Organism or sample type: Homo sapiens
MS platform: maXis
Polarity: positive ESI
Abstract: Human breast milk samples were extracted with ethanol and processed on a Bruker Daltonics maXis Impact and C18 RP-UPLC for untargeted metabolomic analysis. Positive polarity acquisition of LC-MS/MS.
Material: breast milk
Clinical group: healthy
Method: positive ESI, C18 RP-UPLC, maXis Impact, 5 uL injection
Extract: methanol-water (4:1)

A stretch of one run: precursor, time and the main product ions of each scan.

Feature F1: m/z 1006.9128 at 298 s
129.0998 23
183.1488 45
211.1446 33
226.1185 100
323.1679 31
327.1679 19
354.1792 30
436.2531 29
598.3053 23
624.3693 24

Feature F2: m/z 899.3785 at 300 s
183.1500 71
198.1239 38
211.1445 72
212.1436 33
226.1180 100
309.1494 34
323.1701 57
436.2614 34
470.2445 33
598.2976 36

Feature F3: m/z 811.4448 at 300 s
110.0710 31
115.0848 25
129.1053 24
183.1483 51
211.1424 51
217.1329 30
226.1190 100
252.1080 24
323.1721 33
507.2283 30

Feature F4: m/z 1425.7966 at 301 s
183.1469 43
211.1444 31
226.1179 100
323.1712 26
436.2565 79
511.2901 38
598.2977 30
624.3694 27
640.3776 24
893.4885 25

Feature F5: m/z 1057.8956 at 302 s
129.1035 20
183.1487 39
211.1435 56
226.1182 100
323.1724 26
327.1656 19
436.2532 17
453.2442 17
598.2983 19
624.3695 24

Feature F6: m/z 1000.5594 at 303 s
183.1497 53
211.1440 38
226.1186 100
323.1701 27
354.1798 30
436.2554 22
453.2422 21
507.2218 21
624.3690 26
697.3737 22

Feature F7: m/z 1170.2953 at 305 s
183.1492 46
211.1429 48
226.1183 100
323.1724 26
436.2556 43
507.2259 24
511.2859 32
598.3016 29
624.3676 24
640.8790 24

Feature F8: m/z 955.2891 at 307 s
129.1009 31
183.1511 29
211.1458 45
226.1187 100
227.1219 21
324.2299 26
355.1837 19
425.2580 21
436.2647 20
697.3839 20

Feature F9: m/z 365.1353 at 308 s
101.0708 5
167.0359 5
184.0690 8
201.0793 6
219.0888 41
237.1012 100
238.1067 11
241.0943 5
255.1136 12
324.8978 5

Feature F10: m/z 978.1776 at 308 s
169.1323 28
183.1478 43
198.1236 24
211.1447 28
212.1401 18
226.1188 100
268.1673 19
323.1772 24
354.1785 19
436.2538 23

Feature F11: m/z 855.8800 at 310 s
115.0887 22
183.1484 37
197.1310 22
211.1449 46
226.1194 100
323.1688 27
354.1793 28
453.2452 21
640.3765 21
697.3777 22

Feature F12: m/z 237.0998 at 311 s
71.9562 6
98.9840 8
166.0184 5
183.0652 6
184.0749 5
196.9502 8
201.0025 5
201.0863 11
219.0898 25
237.1001 100

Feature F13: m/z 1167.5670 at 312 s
169.1328 29
183.1485 47
198.1254 34
211.1433 38
226.1161 100
323.1699 45
436.2566 58
598.3256 26
624.3807 28
946.5317 26

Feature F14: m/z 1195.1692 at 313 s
183.1486 58
211.1443 42
226.1181 100
268.1260 37
286.1423 39
381.2136 52
399.2226 41
436.2549 48
511.2879 38
1143.6495 36

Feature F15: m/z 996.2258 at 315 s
183.1470 50
211.1445 31
226.1181 100
268.1270 36
323.1685 59
339.2047 25
354.1784 29
381.2108 37
436.2538 25
624.3694 45

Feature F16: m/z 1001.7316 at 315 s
183.1460 47
198.1264 37
211.1444 54
226.1185 100
286.1379 42
323.1724 38
354.1813 26
436.2529 28
453.2456 21
624.3785 21

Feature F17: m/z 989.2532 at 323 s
115.0888 28
183.1489 34
211.1429 34
226.1171 100
226.1515 24
323.1719 44
339.1967 23
436.2515 20
493.2673 29
640.3667 27

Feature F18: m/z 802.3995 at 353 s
220.0383 20
221.0406 4
250.0489 3
268.0558 4
337.2742 100
338.2784 19
339.2797 3
466.1294 2
556.3032 12
604.3120 2

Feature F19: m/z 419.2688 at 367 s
211.0975 19
229.1123 21
230.1152 8
247.1207 65
248.1252 10
265.1307 100
266.1346 12
267.1339 4
283.1429 12
419.2694 6

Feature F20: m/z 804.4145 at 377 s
152.0695 11
184.0775 8
220.0375 21
339.2868 100
340.2940 19
540.3207 9
558.3170 84
559.3243 15
588.3295 17
606.3381 16

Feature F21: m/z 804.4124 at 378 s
140.0697 13
152.0734 14
220.0360 20
339.2886 100
340.2943 39
540.3096 27
558.3176 61
559.3203 18
588.3341 15
804.4211 10

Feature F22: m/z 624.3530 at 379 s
331.9519 2
337.2731 3
393.9736 2
475.9936 4
477.9889 5
540.0060 13
541.0079 2
558.0156 4
622.0287 100

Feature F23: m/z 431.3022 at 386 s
112.0282 30
149.0111 39
167.0230 34
203.1106 53
223.0483 100
275.1522 64
293.1622 32
294.1955 46
331.1793 64
349.1892 78

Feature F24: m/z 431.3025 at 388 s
131.0017 37
149.0135 48
167.0226 73
203.1106 58
223.0492 100
257.1411 37
275.1535 93
294.1953 40
331.1786 73
349.1900 88

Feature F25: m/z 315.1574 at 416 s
105.0338 24
149.0109 11
149.0605 15
239.1303 21
257.1405 15
271.1002 11
275.1524 100
276.1621 12
291.1290 19
293.1661 53

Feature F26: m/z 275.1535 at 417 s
84.9611 4
231.0931 2
239.1315 20
240.1331 5
241.1327 3
256.2615 2
257.1420 25
258.1422 4
259.1713 3
275.1519 100

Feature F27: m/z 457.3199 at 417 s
239.1317 11
257.1428 22
258.1465 5
275.1528 100
275.2032 2
276.1541 11
277.1869 6
293.1631 43
294.1640 7
311.1719 8

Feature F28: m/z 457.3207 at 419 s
190.9704 3
239.1278 11
257.1409 30
275.1526 100
276.1528 7
277.1905 7
293.1636 44
294.1607 3
311.1725 6
354.2045 4

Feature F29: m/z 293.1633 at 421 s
110.0765 5
161.1321 5
213.0740 4
239.1304 17
257.1435 37
258.1493 5
275.1515 100
276.1563 12
277.1784 5
293.1666 29

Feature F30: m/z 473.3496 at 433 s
149.0129 31
167.0226 29
217.1262 39
223.0496 97
267.1624 23
285.1733 30
303.1841 100
322.2269 57
359.2124 51
377.2203 45

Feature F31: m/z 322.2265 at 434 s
109.1025 8
131.0016 31
149.0105 24
167.0229 27
211.2045 9
223.0488 17
267.1647 18
285.1730 35
303.1856 100
304.1891 25

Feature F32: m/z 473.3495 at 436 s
130.9989 21
149.0123 20
217.1266 27
223.0487 63
267.1619 20
285.1785 19
303.1854 100
304.1901 20
359.2094 36
377.2209 37

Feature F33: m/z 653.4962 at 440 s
194.1131 4
210.1157 5
325.2343 100
326.2405 27
335.2291 4
335.7292 4
337.1012 10
351.2493 90
352.2532 19
622.0320 4

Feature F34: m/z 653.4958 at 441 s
180.0993 5
194.1092 6
322.2313 7
325.2346 100
325.3007 5
326.2386 7
337.1028 14
351.2500 83
352.2576 27
622.0312 5

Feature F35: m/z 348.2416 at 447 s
131.0014 32
149.0141 15
167.0233 12
223.0468 10
293.1794 26
311.1896 71
312.1882 13
315.1850 10
327.1843 14
329.1996 100

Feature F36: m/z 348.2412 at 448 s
139.1283 10
149.0131 16
149.1340 10
187.0276 14
223.0480 16
237.2214 11
293.1778 28
305.1162 11
311.1915 100
329.2018 53

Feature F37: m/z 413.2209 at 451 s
177.0096 5
192.9656 5
213.9520 6
276.1546 5
293.1745 22
311.1875 100
312.1915 18
329.1995 70
355.2135 9
384.3302 5

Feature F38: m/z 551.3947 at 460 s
131.0006 19
149.0102 22
197.1190 48
206.1254 19
263.2361 19
319.1953 34
337.2049 100
338.2056 30
374.2567 75
374.7585 30

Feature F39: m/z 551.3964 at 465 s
109.1025 19
167.0199 30
197.1184 25
206.1267 20
263.2369 27
319.1927 45
337.2028 100
355.2163 27
374.2546 45
374.7559 34

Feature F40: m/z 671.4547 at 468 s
317.1782 80
318.1799 17
319.1956 15
333.1434 6
335.1897 100
336.1940 23
337.2040 64
355.2167 11
393.2298 10
671.4525 8

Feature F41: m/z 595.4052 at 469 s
149.1461 4
184.0746 4
301.1983 4
317.1786 72
317.2582 4
318.1838 17
319.1801 4
335.1888 100
336.1920 24
353.2053 5

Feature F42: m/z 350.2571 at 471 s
112.0320 12
131.0044 46
167.0252 53
223.0492 72
295.1917 13
313.2122 17
313.2685 18
314.2093 16
331.2169 100
332.2177 31

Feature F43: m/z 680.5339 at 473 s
112.0282 3
223.0481 4
231.1433 11
350.2570 15
350.7606 4
351.2558 2
353.2660 100
354.2704 10

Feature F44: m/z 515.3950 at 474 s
112.0285 47
131.0001 24
149.0125 17
223.0466 100
231.1446 15
313.2031 23
331.2158 34
332.2234 13
350.2558 18
387.2413 18

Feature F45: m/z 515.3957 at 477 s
149.0115 38
223.0504 75
231.1424 92
295.1946 31
313.2030 28
331.2155 100
350.2594 81
350.7555 40
387.2410 39
405.2502 40

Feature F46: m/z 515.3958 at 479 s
167.0220 32
223.0490 58
231.1420 56
295.1901 30
313.2046 44
331.2149 100
350.2584 57
350.7600 30
387.2413 55
405.2499 30

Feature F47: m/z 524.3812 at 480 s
209.0829 19
241.0203 54
313.2732 100
347.1874 22
367.1907 19
387.2044 18
402.2192 30
403.2160 46
405.2145 57
407.2107 42

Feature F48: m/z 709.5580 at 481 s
353.2654 100
354.2698 25
355.2724 3
363.2604 3
379.2813 77
380.2849 17

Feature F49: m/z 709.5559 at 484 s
184.0746 2
337.2065 3
353.2662 100
354.2719 19
355.2723 2
377.2608 2
379.2814 91
380.2851 16
381.2835 2

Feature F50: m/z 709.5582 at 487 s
353.2661 41
354.2692 7
379.2815 100
380.2853 24
381.2882 3

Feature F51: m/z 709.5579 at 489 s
353.2661 39
354.2697 7
379.2816 100
380.2846 21
381.2871 3

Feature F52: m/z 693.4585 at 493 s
185.0096 17
189.0057 17
191.0020 16
203.0204 21
239.0611 19
335.1505 23
337.1046 38
337.1667 100
338.1692 26
355.1949 24

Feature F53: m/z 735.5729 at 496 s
184.0733 100
185.0775 10
379.2822 23
380.2835 6

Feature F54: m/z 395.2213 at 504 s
158.9966 30
161.0129 23
170.9930 29
173.0098 37
174.9913 89
177.0004 25
185.0078 30
189.0064 100
191.0020 26
367.2008 22

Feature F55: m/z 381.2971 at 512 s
131.0001 31
161.0105 26
170.9953 49
174.9895 74
181.0506 31
185.0111 57
189.0063 100
190.9995 31
199.0253 37
203.0223 51

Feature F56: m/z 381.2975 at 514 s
130.9999 39
161.0084 35
170.9965 48
174.9888 61
185.0100 79
187.0041 32
189.0052 100
191.0005 34
199.0269 31
203.0217 52

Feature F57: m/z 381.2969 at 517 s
131.0000 41
167.0365 32
170.9948 59
174.9897 84
181.0512 36
185.0100 59
189.0052 100
190.9993 36
203.0215 55
381.2971 76

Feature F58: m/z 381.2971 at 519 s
131.0003 43
145.0163 30
170.9953 45
174.9895 63
181.0539 42
185.0105 90
189.0063 100
199.0275 53
203.0199 54
381.2964 68

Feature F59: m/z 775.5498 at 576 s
117.0901 35
184.0730 100
185.0764 27
389.2521 15
447.2924 13
505.3393 11
631.5662 24
632.5836 12
633.5677 20
737.4978 16

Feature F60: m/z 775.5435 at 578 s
184.0728 100
233.1784 10
387.2915 15
389.2494 23
447.2864 11
448.3019 10
631.5591 18
632.5641 15
633.5719 19
738.5034 10
